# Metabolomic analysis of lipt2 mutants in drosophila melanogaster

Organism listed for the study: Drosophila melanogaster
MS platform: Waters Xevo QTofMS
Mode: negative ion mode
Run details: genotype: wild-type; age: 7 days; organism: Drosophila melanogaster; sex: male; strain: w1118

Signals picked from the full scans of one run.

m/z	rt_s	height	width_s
203.950	1010	4.8e1	5
159.957	1011	4.2e1	5
232.979	1013	2.9e1	11
242.967	1014	2.2e2	8
182.965	1014	1.2e2	9
184.960	1014	9.2e1	8
226.956	1014	9.1e1	8
168.947	1014	6.7e1	7
228.950	1014	5.1e1	7
156.928	1014	2.5e1	5
214.936	1014	2.1e1	4
110.943	1014	1.9e1	9
240.971	1015	3.6e2	8
230.950	1015	3.7e1	8
170.946	1015	3.7e1	7
212.938	1015	3.5e1	7
124.960	1015	3.1e1	6
342.868	1015	2.1e1	8
382.893	1015	1.8e1	4
412.906	1015	1.7e1	5
128.957	1015	1.7e1	6
154.933	1015	3.1e1	7
216.933	1015	2.3e1	7
188.974	1018	2.7e1	14
134.869	1018	1.7e1	6
186.959	1022	1.8e1	2
182.962	1027	2.0e1	5
174.961	1027	1.8e1	6
112.986	1028	3.9e1	18
202.986	1031	4.2e1	8
142.977	1034	1.9e1	8
217.006	1038	6.4e1	13
127.000	1041	4.8e1	5
240.968	1046	2.1e1	10
112.986	1048	3.3e1	18
217.003	1050	6.2e1	7
240.969	1067	1.6e1	5
156.991	1072	4.7e1	15
156.992	1078	3.6e1	4
217.002	1083	7.9e1	34
119.037	1083	2.0e1	7
217.004	1088	9.2e1	42
119.038	1091	2.4e1	4
142.977	1093	1.7e1	17
240.972	1096	2.2e1	30
127.001	1104	6.4e1	69
202.988	1113	3.2e1	17
188.976	1134	1.6e1	8
202.987	1137	3.3e1	24
217.004	1141	8.8e1	27
119.035	1143	2.8e1	24
202.990	1147	2.8e1	16
202.986	1155	2.9e1	15
118.920	1156	1.6e1	13
217.005	1157	8.8e1	5
127.001	1157	5.5e1	62
202.987	1171	3.7e1	17
